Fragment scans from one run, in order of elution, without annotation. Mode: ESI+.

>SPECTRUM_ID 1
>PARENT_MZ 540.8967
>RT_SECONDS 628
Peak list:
107.973 , 84;
130.990 , 82;
135.005 , 205;
136.009 , 147;
158.962 , 205;
161.130 , 88;
164.921 , 80;
197.982 , 125;
200.952 , 999;
202.997 , 107;
226.948 , 151;
232.910 , 90;
242.932 , 102;
251.130 , 103;
266.965 , 94;
298.915 , 107;
321.238 , 102;
362.926 , 103;
378.916 , 94;
380.258 , 123;
407.294 , 92;
516.318 , 107;
519.285 , 103;
532.662 , 107;
538.354 , 84;
538.488 , 92;
538.581 , 80;
539.361 , 82

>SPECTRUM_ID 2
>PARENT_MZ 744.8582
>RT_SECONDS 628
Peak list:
135.005 , 219;
158.963 , 389;
158.993 , 201;
185.082 , 191;
197.977 , 212;
200.953 , 690;
216.927 , 264;
226.951 , 999;
243.948 , 170;
265.963 , 257;
268.949 , 246;
269.965 , 278;
270.971 , 205;
336.929 , 569;
352.897 , 173;
362.923 , 489;
403.284 , 173;
404.921 , 434;
406.921 , 173;
409.240 , 173;
425.215 , 184;
469.936 , 187;
472.909 , 173;
473.368 , 173;
477.134 , 173;
718.830 , 184;
742.411 , 184;
742.525 , 180

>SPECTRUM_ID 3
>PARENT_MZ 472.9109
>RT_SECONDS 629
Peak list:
113.063 , 103;
122.877 , 103;
135.003 , 149;
158.957 , 107;
198.977 , 83;
200.954 , 999;
203.006 , 117;
203.111 , 91;
226.941 , 77;
226.965 , 115;
227.962 , 87;
239.967 , 117;
263.125 , 93;
265.960 , 99;
266.965 , 119;
268.936 , 97;
268.965 , 137;
270.977 , 208;
288.026 , 133;
336.929 , 143;
365.197 , 93;
413.260 , 113;
424.083 , 111;
431.207 , 79;
467.515 , 85;
470.273 , 109;
471.275 , 81;
471.324 , 145

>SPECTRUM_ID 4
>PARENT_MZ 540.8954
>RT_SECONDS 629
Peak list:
106.954 , 110;
129.987 , 105;
135.003 , 381;
158.964 , 320;
174.950 , 113;
197.976 , 166;
200.953 , 999;
200.978 , 177;
211.104 , 161;
226.951 , 239;
230.934 , 158;
237.160 , 70;
250.245 , 113;
269.053 , 113;
270.976 , 115;
336.923 , 121;
340.289 , 94;
378.923 , 140;
420.840 , 118;
536.370 , 124;
538.345 , 81;
538.586 , 89;
539.329 , 56

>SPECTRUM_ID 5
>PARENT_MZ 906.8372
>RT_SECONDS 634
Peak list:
150.964 , 119;
158.963 , 269;
226.952 , 493;
266.956 , 96;
291.235 , 109;
294.937 , 150;
337.122 , 102;
352.906 , 96;
362.932 , 491;
363.937 , 167;
379.914 , 98;
401.951 , 137;
404.922 , 102;
406.966 , 102;
430.913 , 999;
431.915 , 128;
466.227 , 106;
469.925 , 117;
472.890 , 122;
498.903 , 497;
499.911 , 130;
566.892 , 530;
579.351 , 96;
634.880 , 106;
746.677 , 98;
772.858 , 104;
781.758 , 122;
838.830 , 104

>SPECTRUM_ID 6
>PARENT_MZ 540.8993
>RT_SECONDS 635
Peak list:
107.967 , 98;
132.982 , 91;
135.001 , 241;
135.021 , 139;
153.124 , 121;
158.964 , 123;
161.045 , 105;
189.095 , 127;
197.979 , 121;
200.952 , 999;
204.979 , 112;
226.950 , 209;
230.929 , 139;
237.146 , 130;
239.964 , 109;
263.995 , 102;
270.976 , 127;
298.926 , 91;
322.861 , 107;
366.935 , 100;
405.911 , 109;
412.849 , 102;
471.345 , 132;
497.284 , 107;
498.288 , 91;
538.333 , 168;
538.588 , 298;
539.326 , 93

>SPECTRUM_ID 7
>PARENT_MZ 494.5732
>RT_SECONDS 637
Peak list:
135.000 , 27;
158.963 , 80;
161.014 , 68;
184.880 , 19;
209.128 , 50;
224.973 , 44;
226.942 , 42;
242.291 , 46;
271.311 , 64;
289.918 , 56;
315.292 , 38;
330.884 , 43;
357.199 , 42;
358.162 , 43;
364.214 , 46;
365.449 , 53;
379.185 , 30;
382.287 , 27;
419.340 , 51;
425.225 , 49;
425.257 , 123;
427.329 , 66;
463.853 , 56;
477.092 , 52;
486.940 , 32;
492.357 , 46;
492.548 , 88;
494.566 , 999

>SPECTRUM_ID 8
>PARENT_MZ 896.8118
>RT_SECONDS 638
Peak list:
200.948 , 114;
226.951 , 999;
227.963 , 122;
242.930 , 122;
268.950 , 159;
314.996 , 137;
420.900 , 124;
422.889 , 127;
499.902 , 106;
537.927 , 124;
557.850 , 151;
558.863 , 156;
624.833 , 180;
626.862 , 159;
634.879 , 164;
689.831 , 127;
692.817 , 246;
694.906 , 111;
760.350 , 119;
760.570 , 169;
760.835 , 124;
761.838 , 151;
802.290 , 116;
804.812 , 174;
806.767 , 119;
850.032 , 140;
871.830 , 116;
892.709 , 106

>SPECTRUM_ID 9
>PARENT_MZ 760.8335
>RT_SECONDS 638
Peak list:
147.998 , 176;
184.080 , 159;
200.949 , 179;
216.933 , 173;
226.949 , 999;
227.954 , 176;
229.772 , 163;
242.918 , 193;
249.211 , 166;
276.943 , 282;
294.937 , 176;
310.133 , 169;
336.935 , 186;
340.320 , 153;
352.906 , 385;
353.074 , 156;
354.889 , 186;
358.329 , 186;
362.927 , 362;
404.917 , 236;
420.887 , 558;
421.897 , 166;
488.897 , 159;
545.909 , 189;
553.890 , 179;
559.383 , 156;
608.905 , 163;
727.995 , 209

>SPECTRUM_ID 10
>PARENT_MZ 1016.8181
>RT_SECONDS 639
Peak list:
158.963 , 214;
161.842 , 140;
200.950 , 214;
226.953 , 999;
256.971 , 150;
270.981 , 140;
271.984 , 220;
332.897 , 137;
336.917 , 144;
354.100 , 184;
402.962 , 154;
407.336 , 137;
411.193 , 150;
430.915 , 140;
441.072 , 150;
472.914 , 194;
475.950 , 167;
480.381 , 184;
540.880 , 304;
541.872 , 190;
566.912 , 137;
608.873 , 692;
612.364 , 144;
634.886 , 150;
676.874 , 147;
678.949 , 164;
744.070 , 140;
854.792 , 200

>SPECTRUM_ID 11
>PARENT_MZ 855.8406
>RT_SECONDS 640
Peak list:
226.952 , 999;
228.950 , 239;
270.981 , 263;
369.165 , 244;
393.968 , 225;
406.257 , 253;
406.955 , 244;
430.918 , 263;
447.912 , 488;
448.910 , 330;
514.903 , 244;
515.896 , 483;
582.884 , 669;
583.863 , 225;
583.889 , 339;
588.552 , 215;
651.874 , 411;
652.886 , 249;
716.780 , 287;
718.865 , 263;
732.821 , 330;
734.789 , 272;
737.289 , 263;
772.815 , 220;
784.862 , 229;
788.870 , 225;
800.753 , 253;
855.834 , 201

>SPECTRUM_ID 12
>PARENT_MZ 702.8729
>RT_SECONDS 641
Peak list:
135.000 , 44;
158.961 , 149;
226.953 , 999;
227.957 , 53;
228.958 , 42;
230.927 , 33;
294.940 , 191;
309.205 , 36;
311.073 , 31;
362.930 , 177;
363.925 , 63;
366.924 , 62;
381.032 , 33;
389.870 , 30;
398.893 , 35;
408.884 , 31;
430.913 , 130;
435.140 , 43;
438.209 , 38;
451.820 , 35;
473.366 , 31;
490.871 , 41;
583.430 , 32;
609.814 , 39;
633.186 , 33;
641.557 , 30;
652.130 , 49;
699.372 , 43

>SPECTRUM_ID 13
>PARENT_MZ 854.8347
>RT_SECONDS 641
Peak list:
134.019 , 164;
135.004 , 200;
158.967 , 160;
171.978 , 194;
226.951 , 999;
243.946 , 170;
244.923 , 180;
260.917 , 164;
310.926 , 180;
311.951 , 207;
323.920 , 160;
325.117 , 220;
336.929 , 157;
352.915 , 174;
362.929 , 284;
363.930 , 174;
366.893 , 157;
430.919 , 277;
447.410 , 187;
447.904 , 454;
448.921 , 160;
449.914 , 167;
514.896 , 311;
534.853 , 160;
582.879 , 167;
686.876 , 167;
754.779 , 160;
755.469 , 177

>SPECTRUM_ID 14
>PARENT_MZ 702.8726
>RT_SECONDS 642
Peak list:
158.965 , 127;
211.993 , 33;
226.952 , 999;
294.941 , 114;
295.953 , 33;
329.228 , 24;
330.114 , 26;
334.358 , 26;
348.285 , 26;
352.898 , 27;
359.154 , 29;
362.929 , 302;
363.926 , 26;
366.273 , 25;
408.268 , 25;
428.964 , 26;
430.910 , 79;
431.908 , 26;
434.895 , 29;
439.210 , 23;
498.888 , 44;
553.389 , 24;
566.798 , 28;
612.821 , 25;
633.482 , 26;
640.816 , 28;
657.958 , 28;
677.727 , 25

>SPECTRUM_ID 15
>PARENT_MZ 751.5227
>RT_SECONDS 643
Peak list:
134.095 , 150;
158.962 , 144;
164.077 , 147;
174.945 , 153;
200.948 , 156;
221.119 , 309;
222.117 , 215;
226.952 , 433;
245.115 , 999;
246.112 , 209;
253.157 , 147;
294.938 , 150;
299.212 , 161;
323.934 , 175;
336.923 , 249;
349.196 , 238;
362.919 , 156;
364.933 , 167;
371.215 , 277;
403.290 , 560;
434.889 , 144;
435.897 , 141;
446.913 , 190;
472.903 , 170;
553.397 , 159;
694.874 , 147;
711.429 , 150;
730.855 , 153

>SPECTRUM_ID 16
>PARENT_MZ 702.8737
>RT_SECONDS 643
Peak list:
158.966 , 99;
181.092 , 47;
200.952 , 42;
226.952 , 999;
227.008 , 43;
227.956 , 67;
228.949 , 33;
239.087 , 50;
265.959 , 42;
294.940 , 177;
302.903 , 47;
343.218 , 34;
349.262 , 37;
362.928 , 200;
363.913 , 42;
364.946 , 59;
366.916 , 58;
366.942 , 38;
381.292 , 43;
417.228 , 35;
430.914 , 195;
434.889 , 44;
473.898 , 34;
508.908 , 39;
598.835 , 36;
654.842 , 34;
692.829 , 54;
699.535 , 34

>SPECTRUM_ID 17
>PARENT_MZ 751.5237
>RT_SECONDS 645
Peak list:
158.966 , 238;
165.088 , 162;
189.090 , 137;
200.957 , 152;
214.134 , 142;
216.925 , 157;
221.119 , 273;
226.951 , 225;
231.098 , 134;
239.133 , 137;
245.112 , 175;
265.978 , 142;
294.933 , 152;
349.199 , 999;
350.203 , 362;
363.261 , 172;
371.228 , 137;
395.434 , 152;
403.283 , 341;
430.915 , 137;
472.893 , 190;
549.099 , 195;
553.383 , 197;
687.413 , 154;
709.382 , 258;
711.373 , 207;
713.393 , 139;
749.757 , 149

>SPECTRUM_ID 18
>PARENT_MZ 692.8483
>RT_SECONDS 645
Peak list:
150.126 , 163;
158.968 , 391;
185.950 , 160;
200.944 , 175;
216.928 , 329;
218.125 , 166;
218.922 , 216;
226.954 , 999;
227.959 , 145;
243.937 , 160;
263.162 , 130;
286.967 , 237;
301.136 , 157;
305.172 , 133;
336.948 , 145;
337.930 , 142;
352.911 , 133;
353.095 , 139;
354.892 , 133;
394.916 , 154;
404.920 , 264;
418.937 , 154;
420.845 , 139;
420.896 , 151;
622.341 , 166;
664.830 , 163;
690.521 , 210;
690.641 , 139

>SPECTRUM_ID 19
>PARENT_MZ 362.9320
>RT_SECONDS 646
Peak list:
90.977 , 276;
91.985 , 221;
123.120 , 212;
158.965 , 967;
159.961 , 198;
160.969 , 396;
161.015 , 101;
176.981 , 193;
179.135 , 78;
180.153 , 193;
184.977 , 230;
193.084 , 226;
203.106 , 189;
226.954 , 999;
230.057 , 207;
232.060 , 166;
240.048 , 193;
361.156 , 253

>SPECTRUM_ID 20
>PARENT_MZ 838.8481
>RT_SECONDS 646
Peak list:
158.963 , 229;
159.963 , 68;
226.953 , 999;
265.950 , 84;
294.940 , 337;
349.099 , 65;
362.928 , 704;
363.938 , 167;
364.929 , 115;
409.182 , 68;
429.875 , 70;
430.916 , 831;
431.056 , 65;
431.918 , 147;
432.918 , 71;
488.875 , 70;
488.915 , 68;
495.569 , 84;
498.908 , 253;
499.899 , 100;
500.921 , 65;
566.873 , 90;
567.883 , 81;
598.816 , 84;
616.798 , 71;
704.339 , 80;
705.390 , 84;
734.820 , 70

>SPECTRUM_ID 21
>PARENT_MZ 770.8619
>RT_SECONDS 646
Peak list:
129.990 , 66;
158.965 , 112;
226.953 , 999;
227.951 , 62;
242.933 , 47;
243.942 , 60;
272.907 , 49;
289.166 , 51;
294.943 , 217;
336.939 , 47;
352.909 , 45;
357.143 , 68;
362.928 , 496;
363.945 , 70;
364.952 , 69;
413.262 , 61;
422.877 , 55;
430.917 , 349;
431.902 , 80;
472.911 , 77;
490.875 , 53;
498.904 , 82;
523.800 , 69;
567.878 , 45;
631.350 , 48;
707.855 , 50;
761.844 , 47;
767.711 , 46

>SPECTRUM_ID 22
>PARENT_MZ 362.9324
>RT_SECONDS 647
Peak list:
123.086 , 156;
137.128 , 88;
158.964 , 999;
159.023 , 65;
161.027 , 85;
180.145 , 103;
226.953 , 110;
227.962 , 103;
231.085 , 191;
240.065 , 110;
243.069 , 95;
249.157 , 125;
259.115 , 95;
261.218 , 68;
293.213 , 110;
295.139 , 90;
306.170 , 128;
331.263 , 98;
334.189 , 123;
343.170 , 130;
344.240 , 110;
346.162 , 128;
359.281 , 83;
361.173 , 115

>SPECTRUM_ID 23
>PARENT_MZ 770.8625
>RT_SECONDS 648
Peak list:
90.978 , 44;
158.963 , 88;
209.045 , 56;
219.066 , 52;
226.951 , 999;
292.958 , 43;
294.935 , 135;
298.145 , 45;
330.120 , 52;
355.890 , 47;
362.926 , 561;
363.932 , 48;
396.871 , 42;
401.934 , 48;
420.277 , 47;
427.225 , 45;
430.915 , 385;
431.900 , 52;
432.962 , 43;
495.571 , 62;
497.150 , 45;
498.900 , 48;
566.886 , 95;
582.870 , 43;
702.858 , 43;
726.367 , 42;
740.022 , 56;
768.623 , 42

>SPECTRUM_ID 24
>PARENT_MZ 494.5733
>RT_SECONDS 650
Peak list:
158.963 , 30;
159.960 , 18;
163.079 , 13;
206.924 , 10;
217.925 , 22;
226.954 , 29;
242.284 , 16;
243.296 , 17;
270.314 , 33;
273.117 , 14;
277.174 , 14;
288.158 , 16;
290.996 , 14;
300.984 , 17;
336.194 , 18;
344.835 , 16;
349.161 , 12;
357.145 , 28;
357.176 , 11;
358.147 , 20;
375.150 , 11;
381.304 , 33;
382.299 , 17;
392.933 , 15;
452.386 , 19;
491.262 , 12;
492.348 , 17;
494.567 , 999

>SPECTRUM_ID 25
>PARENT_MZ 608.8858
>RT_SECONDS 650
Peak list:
106.952 , 88;
107.967 , 60;
134.997 , 84;
145.971 , 76;
162.944 , 67;
200.954 , 999;
201.036 , 56;
202.964 , 74;
226.951 , 300;
252.135 , 72;
265.970 , 63;
268.940 , 74;
268.976 , 63;
270.980 , 74;
273.170 , 59;
311.926 , 59;
323.218 , 67;
334.212 , 67;
336.933 , 182;
438.854 , 74;
446.917 , 71;
476.448 , 60;
497.377 , 71;
502.909 , 72;
514.887 , 66;
541.417 , 63;
556.825 , 75;
607.300 , 68

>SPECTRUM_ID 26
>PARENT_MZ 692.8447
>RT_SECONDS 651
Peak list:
158.965 , 294;
197.084 , 147;
200.955 , 228;
216.925 , 370;
218.922 , 145;
226.951 , 999;
265.965 , 119;
270.977 , 279;
284.913 , 203;
288.931 , 134;
294.931 , 114;
296.149 , 132;
336.929 , 183;
337.125 , 127;
337.922 , 134;
352.900 , 155;
354.895 , 132;
362.924 , 122;
366.900 , 145;
386.220 , 119;
422.886 , 124;
434.888 , 117;
436.880 , 132;
463.921 , 117;
542.918 , 114;
599.551 , 142;
602.801 , 114;
625.497 , 129

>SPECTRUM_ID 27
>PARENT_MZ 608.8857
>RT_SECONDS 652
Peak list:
129.991 , 105;
158.964 , 98;
162.054 , 53;
174.953 , 57;
198.987 , 75;
200.952 , 999;
201.950 , 78;
204.959 , 60;
221.139 , 52;
226.952 , 185;
249.160 , 51;
250.957 , 61;
266.985 , 46;
268.949 , 61;
270.973 , 67;
295.190 , 73;
330.902 , 64;
336.931 , 119;
337.933 , 50;
361.272 , 47;
398.864 , 50;
402.837 , 54;
415.262 , 46;
446.916 , 68;
449.132 , 53;
495.306 , 76;
534.336 , 60;
558.832 , 60

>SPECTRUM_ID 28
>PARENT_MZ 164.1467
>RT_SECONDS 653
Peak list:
92.054 , 83;
103.057 , 93;
106.067 , 77;
107.074 , 48;
115.057 , 81;
119.075 , 93;
120.080 , 155;
121.090 , 74;
133.081 , 87;
134.097 , 830;
135.104 , 999;
136.073 , 75;
136.110 , 161;
145.078 , 93;
146.097 , 93;
147.099 , 90;
147.133 , 51;
148.112 , 321;
149.122 , 306;
150.125 , 105;
151.062 , 63;
162.115 , 63;
164.143 , 167

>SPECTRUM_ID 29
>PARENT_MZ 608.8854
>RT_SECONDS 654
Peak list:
129.988 , 131;
135.002 , 69;
140.961 , 66;
154.128 , 61;
158.963 , 116;
159.968 , 89;
164.144 , 77;
200.954 , 999;
201.959 , 66;
226.954 , 196;
237.971 , 66;
265.966 , 77;
266.904 , 62;
270.977 , 179;
323.308 , 81;
336.931 , 196;
337.930 , 66;
341.249 , 61;
355.018 , 65;
366.928 , 80;
385.185 , 65;
466.885 , 69;
509.169 , 80;
538.821 , 73;
556.859 , 60;
605.418 , 79;
607.301 , 84;
607.360 , 65

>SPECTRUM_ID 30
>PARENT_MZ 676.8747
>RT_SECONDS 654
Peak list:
135.002 , 221;
149.014 , 110;
158.965 , 197;
160.972 , 77;
197.966 , 116;
200.954 , 999;
204.114 , 112;
226.952 , 510;
265.961 , 83;
268.944 , 132;
270.984 , 175;
317.211 , 90;
336.930 , 155;
357.139 , 79;
362.924 , 155;
378.904 , 94;
385.185 , 92;
404.916 , 206;
432.984 , 90;
437.876 , 94;
438.518 , 77;
476.893 , 79;
494.555 , 77;
522.840 , 101;
538.920 , 125;
544.182 , 79;
592.411 , 77;
641.426 , 94

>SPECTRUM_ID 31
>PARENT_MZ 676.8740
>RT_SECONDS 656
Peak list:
90.980 , 99;
135.005 , 118;
158.965 , 452;
161.144 , 93;
200.955 , 999;
201.962 , 107;
216.123 , 107;
226.954 , 175;
265.958 , 91;
268.957 , 105;
270.984 , 167;
294.952 , 93;
311.123 , 87;
313.025 , 87;
336.927 , 499;
337.931 , 85;
339.950 , 103;
353.928 , 105;
362.952 , 83;
378.928 , 188;
404.911 , 188;
413.392 , 101;
422.211 , 83;
466.524 , 93;
471.278 , 116;
476.290 , 85;
573.475 , 95;
674.592 , 116

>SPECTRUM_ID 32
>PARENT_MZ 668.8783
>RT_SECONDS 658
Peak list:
132.996 , 176;
158.964 , 182;
159.043 , 153;
197.979 , 364;
200.948 , 179;
226.954 , 999;
232.899 , 146;
236.983 , 202;
243.936 , 208;
247.082 , 143;
265.961 , 182;
294.938 , 205;
299.064 , 166;
340.962 , 166;
362.920 , 270;
362.963 , 185;
363.937 , 150;
396.971 , 172;
429.108 , 169;
430.914 , 244;
431.044 , 163;
465.999 , 163;
492.551 , 146;
498.904 , 273;
514.165 , 146;
602.938 , 169;
634.857 , 166;
667.366 , 143

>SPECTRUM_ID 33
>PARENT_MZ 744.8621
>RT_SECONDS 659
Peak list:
90.978 , 165;
135.014 , 197;
226.952 , 470;
267.125 , 132;
270.976 , 417;
276.056 , 141;
294.944 , 153;
333.954 , 182;
336.927 , 999;
338.951 , 147;
381.304 , 159;
384.739 , 132;
401.946 , 244;
402.961 , 156;
404.916 , 514;
405.915 , 135;
430.912 , 167;
447.906 , 165;
472.899 , 623;
474.937 , 250;
537.921 , 147;
540.893 , 649;
605.889 , 141;
608.873 , 370;
681.072 , 191;
701.078 , 135;
718.874 , 159;
719.854 , 179

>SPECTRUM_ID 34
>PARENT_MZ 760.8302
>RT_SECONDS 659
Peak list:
129.981 , 173;
158.971 , 193;
200.952 , 548;
216.924 , 160;
218.946 , 186;
226.952 , 999;
226.981 , 153;
284.908 , 163;
294.944 , 153;
336.922 , 284;
352.895 , 591;
354.897 , 261;
362.926 , 264;
404.921 , 186;
420.885 , 490;
421.895 , 160;
423.208 , 157;
430.912 , 183;
434.897 , 225;
488.868 , 232;
506.370 , 157;
545.895 , 160;
557.901 , 173;
559.073 , 183;
570.870 , 166;
668.803 , 160;
756.513 , 215;
757.658 , 222

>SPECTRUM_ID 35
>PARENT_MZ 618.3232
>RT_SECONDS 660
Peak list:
135.002 , 108;
158.966 , 112;
226.949 , 424;
258.098 , 108;
269.952 , 132;
294.941 , 118;
298.926 , 100;
300.925 , 150;
309.187 , 132;
317.058 , 132;
333.065 , 549;
334.070 , 100;
335.068 , 130;
336.924 , 108;
341.160 , 110;
345.068 , 110;
345.220 , 100;
434.911 , 102;
481.209 , 108;
521.229 , 999;
522.226 , 408;
523.227 , 476;
524.234 , 274;
530.851 , 102;
549.383 , 128;
577.299 , 166;
579.285 , 180;
615.538 , 100

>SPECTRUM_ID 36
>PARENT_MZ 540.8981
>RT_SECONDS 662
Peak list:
123.064 , 79;
129.989 , 199;
130.990 , 79;
132.986 , 77;
136.008 , 100;
140.958 , 77;
158.963 , 107;
179.065 , 120;
179.140 , 88;
197.971 , 81;
200.953 , 999;
201.947 , 72;
225.042 , 77;
226.955 , 171;
227.953 , 101;
228.958 , 55;
252.881 , 57;
263.133 , 138;
270.978 , 76;
283.133 , 79;
298.912 , 88;
301.170 , 66;
336.939 , 103;
339.222 , 87;
351.146 , 63;
425.163 , 79;
489.275 , 63;
538.599 , 76

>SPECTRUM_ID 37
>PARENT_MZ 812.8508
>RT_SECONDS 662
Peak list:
150.131 , 300;
158.960 , 164;
200.968 , 155;
216.933 , 187;
226.953 , 999;
227.956 , 148;
268.950 , 161;
270.970 , 155;
294.939 , 222;
310.999 , 197;
336.924 , 393;
401.939 , 239;
404.910 , 445;
430.920 , 332;
446.938 , 184;
469.936 , 338;
472.900 , 429;
537.916 , 151;
540.885 , 403;
542.886 , 187;
566.894 , 197;
587.551 , 200;
608.887 , 303;
675.029 , 171;
704.301 , 151;
719.854 , 148;
746.420 , 148;
777.767 , 171

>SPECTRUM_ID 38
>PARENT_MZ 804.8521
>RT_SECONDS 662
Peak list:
117.092 , 166;
158.963 , 113;
226.952 , 999;
227.947 , 166;
228.967 , 158;
311.937 , 124;
336.921 , 166;
362.936 , 316;
365.940 , 113;
378.325 , 141;
379.918 , 178;
395.913 , 155;
430.913 , 130;
437.198 , 150;
452.776 , 183;
498.919 , 192;
531.878 , 116;
534.194 , 138;
537.911 , 152;
553.032 , 127;
585.879 , 138;
598.864 , 135;
634.880 , 274;
669.776 , 119;
679.805 , 127;
688.843 , 195;
702.863 , 135;
802.594 , 127

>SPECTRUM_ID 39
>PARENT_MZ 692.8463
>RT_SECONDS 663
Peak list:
140.961 , 164;
158.960 , 174;
159.966 , 158;
200.952 , 248;
216.927 , 287;
217.948 , 155;
218.914 , 216;
226.953 , 999;
228.956 , 187;
264.176 , 187;
268.933 , 177;
280.887 , 180;
294.941 , 168;
336.928 , 174;
337.918 , 161;
352.900 , 155;
354.890 , 210;
380.954 , 158;
389.265 , 174;
404.933 , 203;
404.981 , 242;
410.837 , 164;
442.891 , 190;
471.898 , 216;
472.901 , 187;
480.811 , 158;
544.858 , 226;
608.865 , 180

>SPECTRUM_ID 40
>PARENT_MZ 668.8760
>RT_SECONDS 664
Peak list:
158.964 , 311;
175.955 , 128;
191.068 , 110;
200.951 , 144;
202.961 , 167;
226.950 , 999;
242.920 , 165;
243.942 , 136;
265.958 , 107;
270.981 , 152;
291.903 , 146;
294.937 , 136;
311.297 , 141;
326.022 , 146;
326.047 , 139;
326.910 , 180;
336.934 , 128;
357.150 , 112;
361.136 , 115;
363.935 , 115;
412.812 , 139;
430.926 , 149;
463.210 , 115;
498.967 , 123;
537.169 , 123;
539.367 , 222;
589.869 , 133;
666.458 , 110

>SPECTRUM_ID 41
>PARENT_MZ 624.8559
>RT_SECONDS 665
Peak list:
90.974 , 117;
148.963 , 170;
158.964 , 114;
174.950 , 117;
200.951 , 656;
208.944 , 146;
215.058 , 215;
216.922 , 390;
217.933 , 135;
226.951 , 999;
263.126 , 183;
276.938 , 120;
284.910 , 157;
285.916 , 122;
291.128 , 149;
294.927 , 128;
298.915 , 141;
311.297 , 114;
333.942 , 112;
336.934 , 244;
352.903 , 345;
404.924 , 133;
434.873 , 154;
472.906 , 128;
513.821 , 117;
552.858 , 114;
588.332 , 191;
595.823 , 167

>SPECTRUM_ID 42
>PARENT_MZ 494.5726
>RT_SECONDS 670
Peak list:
90.978 , 42;
121.068 , 58;
135.005 , 41;
155.070 , 41;
157.002 , 53;
158.960 , 54;
219.102 , 49;
226.953 , 50;
234.039 , 19;
242.285 , 33;
243.147 , 42;
243.278 , 52;
244.300 , 36;
270.309 , 34;
289.149 , 25;
330.881 , 27;
357.135 , 33;
358.147 , 28;
380.453 , 16;
382.295 , 42;
393.193 , 36;
398.901 , 36;
430.329 , 22;
455.303 , 29;
492.313 , 26;
492.392 , 31;
492.467 , 41;
494.565 , 999

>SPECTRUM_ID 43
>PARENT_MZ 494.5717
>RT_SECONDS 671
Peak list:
140.086 , 55;
156.915 , 47;
158.961 , 107;
178.988 , 47;
200.945 , 52;
216.919 , 50;
221.981 , 42;
226.950 , 128;
227.954 , 40;
242.859 , 34;
271.321 , 50;
282.150 , 32;
287.197 , 31;
311.280 , 31;
337.064 , 32;
357.135 , 47;
359.146 , 41;
361.122 , 36;
381.304 , 35;
400.895 , 34;
421.282 , 42;
425.291 , 62;
452.162 , 37;
479.342 , 49;
491.311 , 34;
492.304 , 36;
492.565 , 73;
494.567 , 999

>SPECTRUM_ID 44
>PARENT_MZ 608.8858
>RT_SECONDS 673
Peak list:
129.990 , 51;
134.998 , 55;
140.958 , 48;
158.965 , 193;
197.977 , 63;
200.953 , 999;
201.950 , 112;
207.119 , 64;
216.925 , 58;
226.952 , 103;
227.959 , 68;
243.947 , 47;
265.958 , 73;
268.943 , 66;
269.035 , 74;
270.979 , 221;
277.092 , 62;
294.942 , 67;
309.135 , 51;
335.115 , 49;
336.925 , 160;
340.929 , 60;
378.898 , 49;
404.925 , 66;
448.964 , 66;
551.363 , 61;
606.325 , 54;
606.364 , 47

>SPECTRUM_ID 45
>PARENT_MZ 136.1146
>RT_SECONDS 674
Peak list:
91.054 , 43;
92.065 , 31;
93.069 , 47;
94.062 , 33;
95.076 , 55;
103.056 , 33;
104.061 , 37;
105.057 , 57;
105.073 , 46;
106.065 , 331;
107.071 , 77;
108.080 , 47;
115.057 , 37;
116.058 , 29;
118.064 , 51;
119.079 , 60;
120.081 , 559;
121.088 , 999;
121.974 , 36;
122.013 , 31;
122.031 , 29;
122.091 , 185;
122.111 , 56;
123.095 , 51;
134.096 , 382;
136.112 , 401

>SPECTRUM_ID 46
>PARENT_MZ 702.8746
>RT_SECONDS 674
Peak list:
120.996 , 47;
158.964 , 158;
174.953 , 40;
178.091 , 53;
226.953 , 999;
226.999 , 37;
227.957 , 125;
229.968 , 43;
292.962 , 36;
294.938 , 246;
297.990 , 45;
302.214 , 34;
341.215 , 40;
362.926 , 425;
363.931 , 80;
364.945 , 47;
407.954 , 40;
415.882 , 34;
420.877 , 34;
430.913 , 139;
437.192 , 40;
465.268 , 42;
488.368 , 38;
498.913 , 47;
507.862 , 37;
566.876 , 41;
692.776 , 47;
700.439 , 33

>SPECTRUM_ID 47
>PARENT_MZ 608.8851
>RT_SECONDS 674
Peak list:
129.985 , 536;
135.000 , 189;
158.961 , 176;
165.090 , 166;
177.115 , 163;
197.975 , 118;
200.953 , 999;
216.936 , 126;
226.950 , 465;
243.939 , 137;
265.957 , 126;
266.929 , 129;
266.959 , 118;
268.946 , 137;
269.949 , 113;
270.981 , 263;
276.932 , 139;
283.260 , 139;
302.221 , 116;
334.969 , 116;
336.932 , 323;
340.910 , 110;
362.922 , 260;
398.876 , 121;
405.922 , 131;
420.853 , 118;
476.075 , 116;
479.237 , 129

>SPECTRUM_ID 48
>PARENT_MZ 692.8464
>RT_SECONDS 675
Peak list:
131.994 , 176;
135.001 , 150;
158.961 , 320;
200.952 , 426;
216.924 , 405;
226.951 , 999;
227.956 , 132;
270.970 , 135;
295.946 , 162;
336.933 , 144;
351.012 , 191;
352.899 , 323;
354.020 , 159;
354.881 , 173;
380.356 , 156;
404.920 , 232;
434.884 , 147;
443.326 , 150;
447.927 , 153;
469.924 , 141;
472.897 , 135;
476.887 , 179;
498.918 , 182;
540.896 , 232;
544.003 , 132;
627.504 , 135;
645.534 , 135;
689.772 , 159

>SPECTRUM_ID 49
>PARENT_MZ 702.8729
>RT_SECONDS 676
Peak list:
158.965 , 173;
200.958 , 36;
208.091 , 45;
226.952 , 999;
227.957 , 67;
228.961 , 39;
239.958 , 70;
261.257 , 31;
294.943 , 198;
295.939 , 35;
296.935 , 36;
298.021 , 33;
310.929 , 31;
336.935 , 34;
342.389 , 42;
360.985 , 42;
362.928 , 303;
363.931 , 38;
364.924 , 30;
366.900 , 31;
430.913 , 104;
431.279 , 30;
431.924 , 53;
432.925 , 37;
447.897 , 30;
490.883 , 37;
498.909 , 44;
527.152 , 41

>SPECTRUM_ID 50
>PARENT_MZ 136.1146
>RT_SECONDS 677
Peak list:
91.053 , 73;
94.061 , 55;
96.078 , 73;
103.056 , 67;
104.045 , 48;
106.066 , 166;
106.942 , 41;
107.070 , 152;
108.072 , 45;
108.077 , 29;
108.084 , 56;
109.008 , 64;
117.059 , 66;
120.081 , 501;
120.150 , 21;
120.928 , 53;
121.089 , 999;
122.092 , 200;
122.119 , 50;
123.067 , 53;
123.096 , 23;
124.071 , 62;
132.080 , 74;
133.085 , 42;
134.042 , 47;
134.097 , 275;
134.125 , 71;
136.113 , 252

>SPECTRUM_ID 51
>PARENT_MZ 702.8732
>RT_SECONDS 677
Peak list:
90.976 , 58;
145.957 , 38;
158.966 , 113;
200.952 , 43;
226.952 , 999;
227.059 , 35;
227.957 , 88;
228.949 , 28;
294.941 , 203;
301.142 , 31;
309.124 , 31;
347.186 , 37;
362.927 , 394;
363.935 , 49;
383.884 , 37;
406.901 , 41;
411.027 , 38;
430.913 , 156;
461.327 , 33;
472.941 , 34;
506.858 , 37;
572.868 , 39;
578.033 , 34;
611.520 , 32;
631.399 , 36;
668.813 , 37;
670.749 , 32;
699.413 , 32

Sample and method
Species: Acropora yongei
Instrument: maXis
This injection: method: C18 UPLC, positive ESI, maXis Q-TOF; extract: 70% methanol; material: coral tissue extract
Data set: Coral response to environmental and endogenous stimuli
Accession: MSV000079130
